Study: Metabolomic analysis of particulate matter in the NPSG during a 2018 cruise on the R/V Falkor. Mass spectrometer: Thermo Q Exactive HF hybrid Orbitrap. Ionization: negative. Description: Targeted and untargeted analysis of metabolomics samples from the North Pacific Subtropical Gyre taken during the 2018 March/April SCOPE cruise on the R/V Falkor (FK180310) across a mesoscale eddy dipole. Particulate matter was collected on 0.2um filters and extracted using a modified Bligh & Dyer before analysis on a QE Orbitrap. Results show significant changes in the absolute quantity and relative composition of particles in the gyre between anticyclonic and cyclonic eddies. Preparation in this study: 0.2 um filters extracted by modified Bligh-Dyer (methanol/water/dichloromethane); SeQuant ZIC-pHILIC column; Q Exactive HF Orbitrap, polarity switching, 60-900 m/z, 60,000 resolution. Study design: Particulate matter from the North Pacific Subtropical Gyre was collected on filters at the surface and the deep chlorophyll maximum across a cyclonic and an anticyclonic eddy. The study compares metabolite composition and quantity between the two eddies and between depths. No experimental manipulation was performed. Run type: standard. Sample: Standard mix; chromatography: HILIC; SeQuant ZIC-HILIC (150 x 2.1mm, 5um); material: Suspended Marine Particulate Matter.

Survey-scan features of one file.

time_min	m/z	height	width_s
9.38	277.034	1.6e5	13
9.38	370.957	1.3e5	15
9.40	70.945	7.3e5	18
9.40	144.869	6.5e5	19
9.40	72.942	6.3e5	19
9.40	66.009	1.3e5	5
9.41	154.017	1.9e5	19
9.41	74.939	1.6e5	20
9.43	114.919	8.0e5	34
9.43	126.903	6.5e5	32
9.44	94.924	7.7e5	15
9.44	61.017	3.7e5	8
9.46	111.926	6.2e5	31
9.46	171.067	2.7e5	4
9.46	172.062	1.3e5	16
9.46	116.024	1.3e5	21
9.46	162.067	1.2e5	6
9.46	227.045	1.2e5	26
9.48	135.883	2.0e5	12
9.48	240.790	1.3e5	23
9.49	455.098	9.1e5	29
9.49	168.916	4.6e5	44
9.49	190.877	3.6e5	34
9.49	282.771	2.0e5	28
9.49	167.020	1.4e5	15
9.49	323.730	1.3e5	7
9.49	112.984	1.3e5	11
9.51	188.879	6.4e5	35
9.51	318.735	4.4e5	7
9.51	322.729	3.4e5	8
9.51	135.029	3.4e5	17
9.51	372.954	1.2e5	15
9.52	94.956	8.7e5	51
9.52	208.843	5.6e5	11
9.52	230.803	2.7e5	30
9.52	319.736	2.0e5	5
9.54	172.028	1.1e5	5
9.57	60.983	4.9e5	11
9.60	327.120	3.5e5	12
9.60	171.067	2.3e5	8
9.60	172.910	1.8e5	17
9.60	96.953	1.3e5	49
9.60	151.950	1.3e5	15
9.61	145.051	6.3e5	8
9.61	92.024	5.1e5	7
9.61	65.013	4.1e5	4
9.61	148.051	3.7e5	9
9.61	134.035	3.1e5	9
9.61	107.024	2.4e5	8
9.61	98.024	1.9e5	12
9.61	147.067	1.8e5	21
9.61	149.046	1.7e5	5
9.61	110.933	1.4e5	26
9.61	228.904	1.4e5	10
9.61	226.907	1.4e5	9
9.61	162.842	1.2e5	13
9.61	144.056	1.2e5	16
9.63	108.936	3.6e5	50
9.63	152.947	3.0e5	15
9.63	95.957	1.4e5	50
9.64	150.950	4.7e5	17
9.67	166.927	1.4e5	15
9.69	61.017	6.5e5	5
9.69	169.833	4.8e5	9
9.69	174.828	3.9e5	11
9.69	197.808	2.3e5	11
9.69	199.805	1.1e5	8
9.70	172.829	9.3e5	12
9.70	60.967	4.0e5	6
9.70	167.836	3.5e5	10
9.70	171.830	2.2e5	5
9.70	195.810	1.6e5	10
9.70	61.036	1.4e5	18
9.70	208.941	1.3e5	11
9.72	245.043	5.0e5	10
9.72	60.947	1.6e5	27
9.72	176.825	1.5e5	8
9.73	60.983	7.1e5	16
9.75	61.027	2.8e5	11
9.75	127.039	2.0e5	9
9.76	233.103	2.3e5	25
9.76	112.998	1.2e5	8
9.78	346.872	3.1e5	30
9.78	105.959	1.6e5	23
9.78	89.023	1.5e5	58
9.79	134.981	7.7e5	17
9.79	131.035	6.8e5	4
9.79	130.040	6.4e5	4
9.79	105.045	6.3e5	4
9.79	120.056	5.3e5	5
9.79	148.051	5.2e5	5
9.79	122.035	5.0e5	4
9.79	123.901	4.9e5	46
9.79	60.870	4.4e5	13
9.79	134.035	4.1e5	4
9.79	93.008	2.9e5	5
9.79	90.009	2.8e5	11
9.79	129.055	2.6e5	29
9.79	348.870	2.5e5	9
9.79	166.054	2.4e5	53
9.79	172.062	2.1e5	16
9.79	124.050	2.1e5	7
9.79	384.020	1.9e5	14
9.79	133.040	1.8e5	8
9.79	89.013	1.8e5	13
9.79	263.114	1.7e5	21
9.79	202.073	1.7e5	3
9.79	183.067	1.5e5	6
9.79	225.089	1.4e5	6
9.79	99.008	1.4e5	30
9.79	164.046	1.3e5	4
9.79	142.040	1.2e5	8
9.79	137.035	1.2e5	8
9.81	171.067	5.2e5	9
9.81	116.024	2.1e5	5
9.81	160.051	2.1e5	15
9.82	60.983	9.7e5	28
9.82	243.036	2.8e5	15
9.84	61.009	1.7e5	18
9.84	312.130	1.6e5	9
9.85	85.028	6.2e5	14
9.85	143.107	2.6e5	47
9.85	279.095	1.6e5	14
9.85	185.082	1.6e5	35
9.87	129.018	4.2e5	78
9.88	121.051	7.0e5	10
9.88	163.062	6.9e5	4
9.88	65.013	6.8e5	4
9.88	92.024	6.6e5	4
9.88	136.051	6.4e5	4
9.88	157.051	5.3e5	4
9.88	133.051	4.9e5	4
9.88	150.066	4.5e5	13
9.88	66.009	4.5e5	11
9.88	147.067	4.2e5	10
9.88	108.019	2.9e5	13
9.88	177.077	2.7e5	11
9.88	149.046	2.3e5	20
9.88	231.087	2.1e5	24
9.88	216.089	1.8e5	13
9.88	134.071	1.7e5	16
9.88	97.040	1.6e5	16
9.88	96.008	1.6e5	19
9.88	152.046	1.3e5	20
9.90	157.123	3.5e5	97
9.90	61.027	2.6e5	35
9.90	71.013	2.6e5	18
9.90	72.992	2.2e5	27
9.90	217.072	1.6e5	46
9.90	97.065	1.1e5	6
9.91	114.935	3.4e5	53
9.91	210.078	1.4e5	13
9.93	107.036	4.0e5	9
9.93	60.967	2.7e5	7
9.93	114.019	1.8e5	28
9.94	115.003	6.6e5	15
9.94	144.056	2.7e5	15
9.94	146.035	2.1e5	17
9.94	125.035	1.5e5	16
9.94	60.977	1.4e5	11
9.94	74.024	1.3e5	9
9.96	60.869	4.8e5	5
9.96	213.073	1.5e5	9
9.97	345.131	1.4e5	13
9.99	115.039	5.1e5	13
9.99	189.077	3.9e5	13
9.99	65.997	3.2e5	14
9.99	95.024	3.0e5	13
9.99	174.077	2.0e5	14
9.99	227.284	2.0e5	23
9.99	99.019	1.8e5	11
9.99	137.035	1.7e5	18
9.99	61.009	1.6e5	28
10.00	60.870	5.4e5	6
10.00	91.021	2.1e5	70
10.00	215.074	2.0e5	26
10.00	150.959	1.5e5	37
10.00	249.098	1.4e5	35
10.02	243.099	4.4e5	12
10.02	156.000	3.8e5	183
10.02	60.974	2.0e5	32
10.02	100.039	1.2e5	39
10.03	158.008	1.1e5	23
10.06	76.969	4.0e5	103
10.06	157.015	1.3e5	20
10.09	96.056	1.7e5	25
10.09	210.059	1.3e5	35
10.11	145.051	6.7e5	8
10.11	147.067	2.4e5	10
10.11	93.008	2.1e5	9
10.11	129.091	1.6e5	82
10.11	190.073	1.4e5	14
10.11	157.997	1.3e5	63
10.11	88.039	1.3e5	13
10.12	214.081	2.2e5	17
10.14	109.941	1.5e5	41
10.14	91.058	1.3e5	11
10.15	130.040	5.1e5	8
10.15	118.040	5.1e5	6
10.15	120.056	5.0e5	7
10.15	131.035	4.3e5	10
10.15	171.067	3.6e5	9
10.15	89.013	1.4e5	5
10.15	116.024	1.3e5	5
10.15	202.073	1.3e5	10
10.15	119.024	1.2e5	5
10.17	134.035	3.8e5	7
10.17	95.979	1.8e5	52
10.17	61.004	1.7e5	13
10.17	216.089	1.3e5	9
10.18	101.060	1.9e5	39
10.18	135.970	1.5e5	75
10.18	311.897	1.4e5	14
10.20	157.061	2.6e5	11
10.20	243.124	1.2e5	25
10.21	143.070	3.0e5	36
10.21	61.010	1.6e5	10
10.23	61.998	2.0e5	6
10.24	60.870	6.2e5	11
10.24	120.056	5.1e5	4
10.24	157.051	4.6e5	3
10.24	155.058	2.2e5	12
10.26	137.940	5.0e5	50
10.26	199.170	2.8e5	45
10.26	60.967	2.5e5	14
10.27	171.006	1.3e5	9
10.29	318.096	1.3e5	12
10.29	307.140	1.2e5	15
10.29	189.040	1.1e5	24
10.30	131.035	7.3e5	4
10.30	90.009	4.1e5	11
10.30	201.077	2.0e5	22
10.30	61.003	2.0e5	6
10.32	65.013	8.8e5	5
10.32	92.024	6.6e5	5
10.32	148.051	6.2e5	5
10.32	163.062	5.1e5	4
10.32	157.051	5.0e5	5
10.32	171.067	5.0e5	4
10.32	134.035	5.0e5	6
10.32	159.066	4.7e5	34
10.32	82.040	4.7e5	5
10.32	95.024	4.0e5	8
10.32	173.082	2.8e5	5
10.32	107.024	2.8e5	7
10.32	164.046	1.3e5	6
10.35	664.119	8.9e5	14
10.35	163.987	1.7e5	14
10.36	79.956	4.2e5	11
10.36	331.556	2.5e5	12
10.36	60.974	1.8e5	36
10.36	213.149	1.3e5	12
10.36	140.958	1.2e5	12
10.38	139.960	5.5e5	13
10.38	61.005	1.9e5	14
10.38	149.962	1.4e5	35
10.39	128.031	4.4e5	15
10.39	138.952	1.5e5	9
10.41	61.027	2.5e5	21
10.41	280.929	1.8e5	16
10.41	171.932	1.3e5	11
10.45	130.040	5.7e5	7
10.45	131.035	5.2e5	9
10.45	144.056	2.7e5	5
10.45	87.044	2.5e5	142
10.45	119.024	2.0e5	5
10.45	111.019	1.9e5	16
10.45	133.040	1.5e5	5
10.45	135.055	1.2e5	14
10.45	158.046	1.1e5	6
10.47	92.024	9.6e5	6
10.47	65.013	9.3e5	6
10.47	148.051	7.9e5	6
10.47	68.013	7.8e5	6
10.47	190.974	7.3e5	243
10.47	82.029	7.2e5	6
10.47	134.035	6.7e5	6
10.47	105.045	6.3e5	8
10.47	66.009	6.3e5	7
10.47	121.051	6.1e5	7
10.47	163.062	6.1e5	6
10.47	122.035	6.1e5	6
10.47	123.055	6.1e5	5
10.47	136.051	6.0e5	6
10.47	120.056	5.8e5	7
10.47	107.024	5.6e5	6
10.47	81.045	5.5e5	7
10.47	118.040	5.3e5	7
10.47	133.051	5.3e5	6
10.47	82.040	5.1e5	6
10.47	65.997	4.8e5	12
10.47	95.024	4.6e5	6
10.47	110.035	4.3e5	6
10.47	124.051	4.3e5	4
10.47	175.061	4.2e5	9
10.47	111.055	3.7e5	7
10.47	162.067	3.7e5	27
10.47	198.078	3.6e5	7
10.47	108.019	3.2e5	7
10.47	149.046	3.1e5	12
10.47	173.082	3.0e5	6
10.47	121.040	2.8e5	6
10.47	125.035	2.6e5	10
10.47	90.009	2.4e5	13
10.47	137.035	2.2e5	6
10.47	99.019	2.2e5	11
10.47	134.071	2.1e5	10
10.47	116.024	2.1e5	6
10.47	216.089	1.9e5	5
10.47	97.040	1.8e5	12
10.47	185.082	1.8e5	17
10.47	184.062	1.7e5	6
10.47	133.059	1.6e5	9
10.47	174.067	1.4e5	8
10.47	203.056	1.4e5	12
10.47	108.056	1.3e5	13
10.47	119.060	1.3e5	13
10.50	114.019	1.7e5	18
10.52	134.960	1.7e5	87
10.52	227.284	1.5e5	14
10.52	105.959	1.4e5	56
10.53	60.967	3.1e5	16
10.53	171.138	1.8e5	52
10.53	321.050	1.3e5	9
10.53	84.008	1.3e5	29
10.56	190.073	1.5e5	11
10.59	273.989	9.0e5	12
10.61	131.035	5.6e5	8
10.61	200.094	1.3e5	22
10.61	191.093	1.2e5	7
10.62	61.027	2.7e5	19
10.62	275.985	1.5e5	11
10.62	184.937	1.2e5	16
10.64	140.965	4.4e5	59
10.64	60.978	1.2e5	6
10.65	149.962	1.2e5	45
10.67	121.051	4.9e5	6
10.67	134.035	4.8e5	12
10.67	133.051	3.8e5	11
10.67	168.015	2.1e5	7
10.67	185.041	1.6e5	9
10.69	92.024	6.3e5	6
10.69	65.013	6.2e5	5
10.69	171.067	5.6e5	11
10.69	136.051	5.5e5	11
10.69	68.013	5.1e5	6
10.69	157.051	4.9e5	12
10.69	66.009	4.1e5	4
10.69	122.035	3.9e5	12
10.69	107.024	3.7e5	6
10.69	289.042	2.1e5	10
10.69	172.062	1.9e5	15
10.69	190.073	1.8e5	8
10.70	127.050	1.8e5	11
10.70	213.149	1.1e5	30
10.72	203.093	2.1e5	12
10.72	235.031	1.5e5	10
10.72	137.035	1.5e5	9
10.73	60.870	6.2e5	22
10.73	61.010	1.8e5	9
10.73	280.104	1.2e5	11
10.75	375.119	1.7e5	9
10.76	341.109	7.4e5	11
10.76	60.967	4.9e5	7
10.76	352.146	2.5e5	14
10.76	160.051	1.9e5	26
10.76	213.089	1.8e5	7
10.76	135.055	1.7e5	9
10.76	174.078	1.3e5	8
10.76	196.063	1.3e5	9
10.76	239.106	1.3e5	9
10.76	119.060	1.2e5	13
10.76	128.034	1.2e5	13
10.78	60.974	1.4e5	5
10.79	131.035	4.9e5	6
10.79	116.024	1.7e5	8
10.82	61.003	3.8e5	8
10.82	60.947	1.8e5	15
10.84	287.125	1.9e5	15
10.84	97.065	1.6e5	23
10.85	219.051	5.3e5	14
10.85	331.115	4.8e5	11
10.87	157.997	1.2e5	16
10.87	157.086	1.2e5	9
10.88	78.918	1.4e5	37
10.90	61.017	6.3e5	8
10.91	60.967	5.6e5	6
10.91	206.075	1.4e5	26
10.91	210.059	1.2e5	18
10.93	60.967	5.8e5	5
10.93	61.003	3.2e5	14
10.94	121.051	6.1e5	6
10.94	130.040	6.0e5	8
10.94	118.040	5.1e5	9
10.94	191.975	3.4e5	174
10.94	96.056	1.8e5	19
10.94	89.013	1.5e5	6
10.94	60.979	1.5e5	19
10.94	311.897	1.3e5	12
10.96	92.024	8.6e5	6
